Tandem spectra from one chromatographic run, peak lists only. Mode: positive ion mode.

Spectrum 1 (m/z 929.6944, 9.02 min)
m/z (Th)  Abund
365.1375  11
366.1384  3
587.5488  100
588.5472  39
589.5508  9
844.0891  3
844.3757  2
844.5862  19
845.0815  22
845.5887  9
846.0882  6
925.6062  2
927.6639  3
928.1727  3
929.6848  3

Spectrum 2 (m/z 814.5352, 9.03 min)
m/z (Th)  Abund
87.0430  28
99.0795  3
101.0950  4
115.0736  4
117.0896  4
157.1223  4
175.1334  6
233.1748  8
267.1771  3
305.8684  3
325.2154  3
344.9030  4
438.2879  4
467.3123  3
587.5491  6
791.5425  5
792.0291  7
811.6237  4
812.0589  39
812.5597  40
812.6368  4
814.5360  100

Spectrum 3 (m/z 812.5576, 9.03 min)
m/z (Th)  Abund
81.0308  15
87.0436  100
115.0756  17
117.0894  34
137.1080  10
175.1299  13
186.1248  12
229.1465  9
233.1767  22
302.2123  11
409.2621  11
438.2871  17
447.2917  12
467.3088  13
554.3632  12
587.5446  15
769.0264  11
791.5300  13
792.0378  26
809.5911  14
810.0840  29
812.5597  87

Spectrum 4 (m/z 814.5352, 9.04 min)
m/z (Th)  Abund
81.0288  2
87.0421  14
99.0785  2
117.0894  5
157.1227  2
175.1339  4
203.1284  3
233.1710  3
244.1649  2
258.1650  3
467.3100  2
525.3492  2
587.5426  2
791.5421  4
792.0388  2
792.5263  3
810.5913  2
811.5587  2
811.6283  4
812.0540  29
812.5597  27
814.5372  100

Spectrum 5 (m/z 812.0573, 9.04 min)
m/z (Th)  Abund
87.0428  65
99.0788  12
101.0932  14
117.0903  46
137.1052  12
175.1317  13
186.1262  9
203.1275  18
233.1752  12
287.1877  10
302.2193  8
341.1931  10
531.3137  9
587.5528  9
791.5339  27
792.0289  18
792.5415  27
796.5445  8
808.5530  11
809.5878  20
810.0883  29
812.0553  100

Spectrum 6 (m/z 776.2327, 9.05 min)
m/z (Th)  Abund
87.0426  47
175.1269  21
186.1228  19
207.0323  26
223.0584  44
225.0418  65
233.1678  22
281.0519  19
285.0067  48
299.0589  70
300.0628  46
355.0682  88
357.0650  20
371.1038  100
372.0969  26
429.0825  28
430.0962  19
445.1166  21
772.6111  18
773.5098  23
773.5784  27
774.5821  20

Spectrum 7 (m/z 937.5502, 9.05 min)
m/z (Th)  Abund
133.0884  4
203.1219  5
251.1126  4
252.1274  6
262.2001  4
307.2621  10
321.0293  3
395.0224  8
587.5572  8
588.5617  3
589.5643  3
630.2661  5
677.3348  4
751.3508  6
779.4091  4
805.4061  5
807.4083  4
807.4346  5
842.5158  4
935.5366  62
935.7286  5
937.5541  100

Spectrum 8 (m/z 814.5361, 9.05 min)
m/z (Th)  Abund
81.0300  2
87.0421  16
99.0787  3
101.0966  3
117.0891  7
186.1217  2
203.1271  3
229.1403  2
233.1712  3
287.1827  2
341.1981  2
587.5458  3
737.4929  2
762.5134  2
791.5341  5
792.0342  6
792.5280  3
811.1006  2
811.6174  4
812.0573  35
812.5599  35
814.5344  100

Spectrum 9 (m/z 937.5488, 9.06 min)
m/z (Th)  Abund
81.0295  2
251.1248  4
307.2569  2
395.0340  3
414.0421  3
550.2459  3
587.5540  3
603.2881  2
606.3485  2
695.2833  4
705.3347  2
751.3575  2
805.3902  2
807.4282  8
808.4290  5
881.5029  4
933.7034  2
933.7427  2
935.4237  5
935.5352  37
935.6708  2
937.5466  100

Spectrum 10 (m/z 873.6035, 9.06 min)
m/z (Th)  Abund
87.0405  3
99.0780  5
117.0918  6
175.1280  2
215.1419  3
233.1789  3
234.1845  3
267.1794  3
447.2899  3
505.3373  3
531.4091  2
587.5592  3
822.8868  2
845.0922  2
869.6431  4
870.1114  3
870.6059  3
870.6747  4
871.1293  17
871.5620  4
871.6359  15
873.6027  100

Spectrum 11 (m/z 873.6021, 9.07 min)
m/z (Th)  Abund
87.0423  2
115.0739  2
117.0904  9
157.1203  2
175.1329  4
186.1270  2
215.1351  2
233.1744  3
244.1697  3
273.1848  2
302.2073  2
447.2889  2
587.5393  4
708.4934  3
853.5790  2
862.6183  2
863.6122  2
869.6694  2
870.6354  4
871.1269  25
871.6315  25
873.6046  100

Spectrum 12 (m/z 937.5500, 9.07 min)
m/z (Th)  Abund
251.1267  3
265.1384  3
307.2640  3
309.2788  2
377.2020  4
549.2308  3
587.5374  4
621.2095  5
623.4553  3
677.2799  4
705.3561  3
751.3438  5
752.3500  3
779.4167  3
807.4158  7
808.4172  4
881.4961  9
882.4939  4
933.9584  3
935.5367  32
935.7121  4
937.5487  100

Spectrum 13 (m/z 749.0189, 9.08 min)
m/z (Th)  Abund
87.0423  35
115.0730  10
117.0903  44
157.1197  10
159.1335  6
175.1319  31
186.1210  11
215.1451  20
233.1749  15
235.1608  7
244.1668  7
273.1882  10
302.2148  9
302.7115  7
505.3310  7
737.4999  6
745.1785  27
745.5132  28
745.8454  11
746.5355  22
747.0345  8
749.0156  100

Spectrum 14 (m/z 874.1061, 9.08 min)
m/z (Th)  Abund
101.0699  1
117.0897  6
175.1324  8
186.1256  2
215.1437  2
233.1730  3
302.2063  1
418.2909  2
505.3313  3
621.4188  2
679.4678  2
738.5229  1
853.5903  2
862.6076  2
870.1083  2
870.6161  2
871.1235  19
871.6292  24
872.0607  2
872.1296  14
872.5986  13
874.1061  100

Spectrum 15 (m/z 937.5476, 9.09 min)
m/z (Th)  Abund
251.1233  2
265.1359  3
275.2592  2
307.2600  5
308.2625  3
323.2659  2
367.0302  2
677.2838  3
751.3446  3
777.0731  3
779.4041  3
807.4104  9
825.4215  3
835.4897  2
880.6084  2
881.4922  5
933.1536  3
933.2097  2
934.6600  4
935.5256  18
935.6537  4
937.5468  100

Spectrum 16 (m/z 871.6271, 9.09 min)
m/z (Th)  Abund
117.0890  23
175.1350  10
186.1256  25
215.1517  10
233.1778  17
273.1898  13
313.1979  8
389.2538  9
447.2906  12
505.3334  8
587.5424  10
679.4632  9
680.4539  8
719.4958  10
737.4941  8
795.5462  10
862.6216  11
868.5858  10
869.1451  9
869.6422  23
870.1069  9
871.6284  100

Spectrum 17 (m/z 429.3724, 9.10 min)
m/z (Th)  Abund
109.1012  7
122.0751  4
137.0941  9
149.1001  5
151.0701  4
163.1142  12
165.0894  60
166.0932  7
177.0895  24
191.1044  6
201.1296  5
205.1254  8
219.1361  12
220.1393  5
229.1608  4
233.1542  7
304.2396  5
317.2498  5
373.3088  4
427.3022  26
427.3419  6
429.3745  100

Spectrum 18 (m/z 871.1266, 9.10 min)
m/z (Th)  Abund
81.0314  11
99.0821  10
115.0736  9
117.0893  31
157.1173  10
175.1334  33
233.1717  16
273.1866  18
389.2541  12
447.2968  21
505.3290  22
563.3806  14
564.3818  15
621.4218  15
679.4557  26
737.4964  20
853.5790  17
862.6169  12
867.5778  19
868.6198  14
869.1546  13
871.1255  100

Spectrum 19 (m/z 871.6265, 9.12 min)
m/z (Th)  Abund
99.0793  15
101.0928  8
117.0889  15
157.1236  9
175.1328  15
186.1221  10
233.1764  9
244.1669  11
331.2104  9
447.2907  11
505.3354  13
563.3739  19
621.4139  13
679.4601  11
680.4579  11
737.5031  29
795.5437  13
868.6459  14
869.1435  14
869.6629  11
870.1143  16
871.6323  100

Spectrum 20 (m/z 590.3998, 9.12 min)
m/z (Th)  Abund
587.5487  100
588.5502  53
590.4010  10

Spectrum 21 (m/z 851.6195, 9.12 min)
m/z (Th)  Abund
101.0935  18
115.0732  29
117.0899  63
157.1208  30
159.1378  18
166.1271  13
173.1148  11
175.1305  100
176.1334  21
177.1378  11
204.1520  33
233.1741  64
234.1775  10
262.2006  17
291.2168  48
307.2645  17
320.2345  13
378.2853  12
407.2983  10
849.1191  15
849.5821  15
849.6218  11

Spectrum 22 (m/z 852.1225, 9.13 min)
m/z (Th)  Abund
87.0426  15
99.0759  15
101.0947  19
108.0842  28
115.0747  36
117.0894  100
118.0935  13
137.1059  16
157.1203  23
175.1317  76
204.1531  28
233.1757  64
262.1937  38
291.2153  58
307.2618  27
320.7401  17
407.3024  16
483.3433  14
599.4283  16
807.9948  17
848.6113  13
850.5621  15

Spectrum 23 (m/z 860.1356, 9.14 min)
m/z (Th)  Abund
87.0431  18
99.0787  31
101.0941  23
115.0753  27
117.0894  100
157.1198  27
175.1320  50
186.1241  39
215.1447  41
233.1738  37
244.1659  25
273.1873  35
302.2085  26
389.2491  26
447.2943  30
505.3403  21
563.3772  28
621.4138  30
679.4582  25
737.4934  29
795.5462  21
856.6517  21

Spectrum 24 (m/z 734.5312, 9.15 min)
m/z (Th)  Abund
99.0805  4
115.0713  3
117.0921  8
157.1189  9
175.1324  5
177.1178  3
186.1242  7
233.1748  3
235.1600  3
264.1769  5
414.3019  3
415.3047  5
416.3105  4
454.2834  8
659.5021  4
710.9830  4
731.0179  11
731.5219  12
731.5862  3
732.0045  4
732.5300  4
734.5342  100

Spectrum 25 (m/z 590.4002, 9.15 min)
m/z (Th)  Abund
587.5485  100
588.5504  54
590.4016  18

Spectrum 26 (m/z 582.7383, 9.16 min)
m/z (Th)  Abund
81.0309  46
99.0781  37
115.0743  35
117.0915  94
175.1313  65
233.1699  67
244.1618  52
248.1628  76
282.2823  39
296.2587  53
324.2906  34
331.2274  50
380.7482  41
409.2668  100
429.2799  35
447.2953  44
466.3165  42
467.3123  49
487.8232  49
503.3218  35
505.3394  47
554.3644  60

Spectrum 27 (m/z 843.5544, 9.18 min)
m/z (Th)  Abund
87.0419  15
101.0938  4
115.0694  3
117.0912  2
200.0879  3
233.1756  5
417.2414  3
533.3328  3
777.5344  3
820.5518  11
821.0604  9
821.5511  3
822.0521  3
825.4966  2
839.9197  3
840.2495  4
840.8964  7
841.0806  39
841.2329  8
841.5812  55
841.9041  8
843.5567  100

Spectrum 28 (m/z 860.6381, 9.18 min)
m/z (Th)  Abund
99.0790  30
101.0949  49
115.0734  44
117.0895  100
157.1186  42
175.1322  88
186.1231  73
215.1458  66
233.1729  48
244.1655  78
273.1877  80
302.2097  48
360.2465  33
389.2525  39
447.2953  47
505.3376  42
563.3806  37
621.4211  48
679.4626  46
737.5034  44
853.5903  32
858.5824  40

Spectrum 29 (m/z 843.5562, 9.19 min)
m/z (Th)  Abund
87.0429  12
203.1286  3
229.1424  3
258.1618  2
365.1346  2
417.2444  2
792.0380  2
820.5535  5
821.0493  7
821.5569  2
839.5723  3
839.6195  3
839.9236  3
840.1003  2
840.5653  2
840.5929  2
840.9127  5
841.0817  35
841.2409  3
841.5829  41
841.9049  4
843.5579  100

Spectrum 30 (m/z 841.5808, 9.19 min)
m/z (Th)  Abund
81.0263  8
87.0429  96
101.0953  9
117.0888  12
203.1288  13
233.1741  12
258.1639  11
261.1669  8
337.1049  9
341.1906  9
766.4936  8
792.0215  10
798.0600  9
820.5574  37
821.0543  23
821.5453  9
823.5551  9
838.5986  41
839.1007  15
839.5912  38
839.9230  9
841.5847  100

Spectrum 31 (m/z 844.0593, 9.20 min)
m/z (Th)  Abund
87.0428  19
99.0796  3
117.0912  3
200.1217  3
287.1814  2
341.1951  2
791.5432  2
820.5591  7
821.0574  7
821.5620  3
822.0624  3
840.9025  3
841.0796  41
841.2346  4
841.3701  2
841.4259  3
841.5804  52
841.6838  2
841.9046  6
842.0858  25
842.2526  5
844.0600  100

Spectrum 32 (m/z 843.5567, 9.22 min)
m/z (Th)  Abund
87.0423  10
88.0463  1
101.0952  2
175.1283  4
200.1216  3
203.1301  2
258.1628  2
316.2062  2
677.5319  2
820.5536  8
821.0541  4
821.5572  2
839.5976  2
840.1120  2
840.5901  2
840.9002  2
841.0791  39
841.2300  3
841.5804  50
841.6713  2
841.9209  7
843.5579  100

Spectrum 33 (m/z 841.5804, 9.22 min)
m/z (Th)  Abund
81.0286  13
87.0434  87
115.0743  7
175.1315  8
203.1238  17
227.1990  10
229.1425  7
261.1628  7
337.1041  12
349.2519  7
649.4213  8
820.5597  22
821.0563  35
821.5511  10
822.0745  10
837.5370  8
838.6034  32
839.1019  28
839.5422  8
839.6053  23
839.9203  19
841.5795  100

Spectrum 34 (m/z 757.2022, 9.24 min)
m/z (Th)  Abund
81.0286  17
87.0425  40
99.0788  22
101.0955  32
115.0740  17
117.0895  100
157.1237  32
175.1327  58
186.1236  39
215.1461  38
233.1726  66
258.1629  16
267.1796  24
273.1885  28
302.2043  16
337.1047  16
389.2495  22
467.3041  18
505.3401  20
621.4191  29
737.4907  19
754.5106  16

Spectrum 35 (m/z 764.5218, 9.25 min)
m/z (Th)  Abund
81.0298  6
87.0438  11
99.0791  5
101.0686  11
117.0899  20
157.1200  9
175.1340  9
186.1258  8
206.1368  5
215.1435  7
233.1761  9
267.1769  5
273.1889  5
307.2634  8
337.1046  5
761.5507  5
761.8530  9
762.1895  10
762.5281  33
762.8776  31
763.0120  15
764.5277  100

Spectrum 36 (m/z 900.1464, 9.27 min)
m/z (Th)  Abund
117.0913  32
157.1198  18
175.1319  23
213.1104  13
233.1736  14
244.1675  12
587.5507  20
588.5535  19
619.3924  14
621.4124  13
679.4655  17
734.5339  84
735.4764  12
735.5386  31
795.5361  16
814.5339  20
815.5544  15
897.1400  12
897.5963  20
897.6655  82
898.1874  14
900.1501  100

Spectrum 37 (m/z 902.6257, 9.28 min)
m/z (Th)  Abund
81.0263  2
87.0423  5
117.0903  4
175.1299  3
233.1732  3
255.1605  2
273.1899  2
389.2537  2
587.5557  6
621.4214  3
679.4651  2
734.5381  7
735.5377  6
736.5389  2
795.5457  2
898.6661  3
899.1236  4
899.6775  8
900.1387  21
900.2744  2
900.6486  24
902.6255  100

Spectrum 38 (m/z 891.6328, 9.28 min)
m/z (Th)  Abund
81.0306  20
99.0794  28
101.0944  22
115.0738  21
117.0892  75
175.1341  54
176.1365  14
186.1228  36
215.1467  33
233.1731  43
244.1694  23
255.1604  18
273.1868  34
291.2163  13
302.2098  23
389.2601  19
447.2935  17
737.4979  18
795.5421  14
853.5987  17
888.6305  16
889.6585  100

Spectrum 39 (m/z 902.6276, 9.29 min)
m/z (Th)  Abund
117.0889  4
157.1223  2
175.1318  3
186.1299  2
215.1479  2
447.2876  2
505.3310  3
587.5465  2
621.4193  2
679.4606  3
734.5355  3
735.5332  2
737.4944  2
795.5513  2
853.5731  2
892.1215  2
899.1210  2
899.6603  5
900.1512  20
900.5739  2
900.6502  27
902.6257  100

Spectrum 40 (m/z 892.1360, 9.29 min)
m/z (Th)  Abund
99.0784  24
101.0947  26
115.0736  18
117.0898  100
157.1201  24
175.1328  55
186.1234  15
215.1458  31
233.1750  41
244.1663  45
270.7108  12
273.1882  25
291.2168  20
302.2085  26
331.2218  15
360.2507  15
447.2970  22
503.3176  13
505.3352  18
563.3785  20
737.4995  17
889.6641  51

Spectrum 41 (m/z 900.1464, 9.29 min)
m/z (Th)  Abund
87.0415  14
99.0821  9
117.0918  18
157.1035  9
175.1315  22
215.1489  8
233.1726  12
313.2021  14
331.2260  11
447.2912  11
505.3392  18
563.3762  10
587.5488  21
621.4307  17
734.5367  12
735.5358  14
737.4815  11
738.5154  9
795.5483  13
897.6582  22
898.1673  18
900.1505  100

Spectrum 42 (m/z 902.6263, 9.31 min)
m/z (Th)  Abund
115.0745  2
117.0898  4
175.1321  3
215.1481  2
233.1715  3
273.1865  1
389.2570  1
447.2964  1
505.3328  2
563.3785  2
587.5468  2
621.4255  2
680.4659  1
737.5085  1
892.1429  1
892.6279  1
898.6719  1
899.1449  2
899.6340  4
900.1494  20
900.6513  23
902.6248  100

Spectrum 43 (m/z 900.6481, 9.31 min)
m/z (Th)  Abund
81.0303  10
99.0800  11
117.0895  20
157.1171  10
175.1327  22
313.2030  10
389.2462  14
447.2898  15
505.3318  15
563.3693  8
621.4065  11
621.4338  11
622.4182  10
679.4534  14
737.5131  15
795.5406  11
853.5875  9
897.6636  10
898.1729  13
898.6684  14
899.1458  20
900.6487  100

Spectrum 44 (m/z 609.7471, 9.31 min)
m/z (Th)  Abund
81.0256  3
117.0899  4
157.1246  6
163.8573  4
175.1347  9
186.1255  3
213.7798  4
215.1391  4
233.1701  5
247.8304  7
267.1781  5
283.2641  5
389.2561  3
409.2692  4
410.2667  4
423.3648  4
438.2853  4
447.2957  3
505.3284  4
607.4567  6
607.4994  4
609.7484  100

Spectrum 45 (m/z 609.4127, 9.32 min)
m/z (Th)  Abund
81.0315  4
117.0888  11
139.0753  4
175.1326  5
186.1234  4
215.1465  5
233.1748  5
235.1663  5
244.1648  5
247.8342  3
267.1729  8
273.1627  4
273.1898  6
302.2101  4
325.2191  6
371.2373  3
380.2475  5
467.3022  4
487.3259  5
526.3633  3
606.5117  4
609.4124  100

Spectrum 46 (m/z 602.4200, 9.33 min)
m/z (Th)  Abund
81.0285  58
99.0774  34
115.0776  22
117.0907  100
157.1206  26
175.1344  36
179.0013  24
186.1256  50
215.1443  58
233.1777  21
247.8279  40
267.1803  31
273.1911  28
302.2102  34
319.1892  26
387.2325  19
409.2674  32
438.2915  24
447.2946  21
496.3319  22
505.3434  31
599.3929  21

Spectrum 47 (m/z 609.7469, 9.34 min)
m/z (Th)  Abund
81.0306  3
115.0725  2
117.0908  5
157.1021  3
175.1320  3
186.1228  5
215.1472  3
244.1638  3
247.8276  4
267.1741  4
273.1863  2
302.2049  5
305.8741  3
380.2427  3
380.7413  2
409.2664  2
447.2948  4
448.3032  2
467.3069  3
563.3863  3
607.4830  3
609.7487  100

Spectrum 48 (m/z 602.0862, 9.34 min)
m/z (Th)  Abund
81.0310  44
99.0787  27
108.0868  35
115.0745  37
117.0897  100
157.1051  31
186.1233  38
197.0125  27
215.1459  44
247.8285  76
267.1777  31
273.1856  36
319.1879  26
331.2288  41
380.2505  25
380.7480  26
389.2485  45
409.2656  33
409.7765  24
447.2903  46
467.3049  31
599.4388  39

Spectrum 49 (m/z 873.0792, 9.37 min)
m/z (Th)  Abund
87.0426  14
117.0916  6
145.0836  2
203.1264  2
313.2010  2
341.1935  3
533.2535  8
534.2542  5
592.2707  6
593.2763  16
594.2798  2
595.2808  3
820.5474  2
849.5683  8
850.0813  8
850.5795  5
869.1265  2
870.1013  25
870.6026  21
871.1022  18
871.5712  25
873.0779  100

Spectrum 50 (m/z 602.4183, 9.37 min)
m/z (Th)  Abund
81.0301  43
117.0901  100
137.1043  19
157.1014  21
157.1228  26
175.1316  26
186.1238  52
215.1442  37
228.8187  29
233.1723  21
244.1656  21
247.8291  22
267.1786  42
273.1872  31
286.8611  20
302.2099  38
389.2493  27
438.2842  22
447.2912  48
467.3081  18
505.3409  38
599.4498  18

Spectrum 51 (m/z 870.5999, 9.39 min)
m/z (Th)  Abund
87.0424  42
99.0778  11
165.1125  8
175.1312  8
200.1152  10
203.1240  11
207.1257  8
261.1658  11
533.2534  28
534.2488  9
592.2660  22
593.2756  49
594.2870  15
785.5071  8
786.5410  9
849.5687  22
850.0853  24
850.5770  11
867.6218  24
868.1222  12
868.6346  16
870.6014  100

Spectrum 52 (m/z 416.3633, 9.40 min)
m/z (Th)  Abund
122.0745  3
123.0811  3
125.1287  2
128.0614  2
135.0822  4
137.0602  3
149.0933  2
150.0677  15
151.0753  72
152.0782  19
163.0771  3
164.0835  3
173.0938  2
175.0733  3
177.0915  9
191.1077  20
192.1067  2
203.1444  2
205.1061  2
370.8413  2
374.1912  2
416.3638  100

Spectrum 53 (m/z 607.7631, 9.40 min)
m/z (Th)  Abund
99.0781  62
117.0908  100
157.1022  33
175.1303  68
186.1217  56
215.1407  29
247.8266  32
267.1772  56
273.1905  60
302.2097  37
305.8733  47
306.2090  36
331.2333  32
380.2449  31
389.2579  42
409.2781  31
447.2916  67
448.2924  35
467.3012  33
505.3371  70
604.4125  47
605.4558  29

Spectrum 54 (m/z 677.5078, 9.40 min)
m/z (Th)  Abund
115.0795  5
117.0953  3
293.7073  3
337.0620  3
337.1060  58
338.1123  7
339.1209  4
365.1352  100
366.1408  13
371.2559  3
391.2417  3
397.2583  3
495.2833  4
590.4688  5
591.4660  4
607.3883  3
659.5029  3
663.4495  4
674.4753  3
675.4536  7
675.5021  8
677.5131  58

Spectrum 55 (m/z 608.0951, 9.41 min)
m/z (Th)  Abund
81.0301  54
87.0436  42
99.0790  99
117.0923  52
157.1001  43
186.1283  67
247.8288  70
248.1712  58
267.1798  52
273.1855  63
313.1991  49
331.2289  69
389.2494  59
409.2571  44
409.7608  48
447.2938  90
467.8093  42
472.3748  53
487.3282  54
505.3336  100
563.3749  85
605.4183  48

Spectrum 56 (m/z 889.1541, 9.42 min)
m/z (Th)  Abund
99.0790  52
101.0945  31
115.0751  52
117.0898  100
157.1208  29
175.1312  76
186.1239  30
215.1443  52
244.1659  65
273.1879  73
291.2167  29
302.2093  52
331.2296  35
389.2545  40
447.2927  44
505.3410  32
563.3804  66
621.4192  49
679.4616  60
737.5057  53
795.5398  38
853.5831  36

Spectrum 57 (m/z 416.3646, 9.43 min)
m/z (Th)  Abund
81.0655  4
82.0719  4
101.0694  5
135.0519  4
137.0578  6
150.0665  21
151.0744  78
152.0780  6
159.0857  6
161.0954  4
163.1141  4
168.1887  3
175.9553  4
177.0909  7
179.1143  4
191.1094  28
219.1328  5
289.9539  4
321.0761  4
333.9888  5
414.2869  9
416.3663  100

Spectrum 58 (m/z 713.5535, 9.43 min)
m/z (Th)  Abund
117.0289  3
125.9014  3
175.1314  4
200.1165  4
214.1622  4
227.1973  4
228.2192  2
233.1743  4
255.1581  3
261.1110  2
291.1256  2
337.0996  3
339.2863  3
357.2703  3
411.3347  3
710.1416  4
710.5278  3
710.6756  4
711.4608  3
711.5167  5
711.5903  3
713.5525  100

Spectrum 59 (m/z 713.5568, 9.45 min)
m/z (Th)  Abund
87.0427  12
117.0905  5
121.0235  3
133.0860  3
145.0876  5
175.1315  5
186.1248  5
264.1749  3
272.1918  3
323.2647  5
331.7379  3
513.3590  4
697.1807  6
710.1124  3
710.1597  3
710.4424  3
710.5578  9
710.5945  5
711.1682  3
711.4227  5
711.5718  4
713.5531  100

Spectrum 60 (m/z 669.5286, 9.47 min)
m/z (Th)  Abund
81.0315  2
101.0699  3
125.0998  2
157.1231  3
227.2015  3
228.1938  4
233.1761  2
293.1992  2
325.1946  2
339.9651  2
357.2739  3
365.1336  8
384.2763  2
421.7176  2
656.3424  3
666.2067  5
666.4579  3
666.7156  4
667.4595  5
667.5158  10
667.7958  3
669.5290  100

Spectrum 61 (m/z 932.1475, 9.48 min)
m/z (Th)  Abund
81.0289  2
99.0806  3
117.0888  3
273.1656  2
371.2415  5
447.2875  3
505.3441  2
563.3772  2
621.4167  2
679.4656  3
737.5108  3
795.5347  4
845.0934  2
921.1547  2
928.1551  3
928.6344  2
928.6577  2
929.1650  12
929.6671  18
930.1618  10
930.6345  21
932.1460  100

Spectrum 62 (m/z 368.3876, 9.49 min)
m/z (Th)  Abund
135.1124  1
162.9768  2
170.1482  1
172.1033  1
242.2422  2
243.0933  2
244.1117  2
247.0899  1
271.8750  1
285.0142  1
349.1915  1
364.7510  1
365.1396  1
366.0617  1
366.0905  3
366.1407  48
368.3885  100

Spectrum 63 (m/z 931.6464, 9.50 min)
m/z (Th)  Abund
115.0731  2
117.0891  3
157.1020  2
157.1194  2
175.1316  4
273.1884  2
447.2926  1
564.3903  1
621.4370  3
679.4557  2
737.4955  3
738.5093  2
795.5439  2
796.5466  2
853.5892  2
911.6099  1
927.1964  1
928.1482  3
928.6650  6
929.1672  17
929.6701  28
931.6463  100

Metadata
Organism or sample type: Homo sapiens
MS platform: maXis
Material: feces
Title: Danone fermentation study
Tags: fecal, fermentation, fermented foods
Accession: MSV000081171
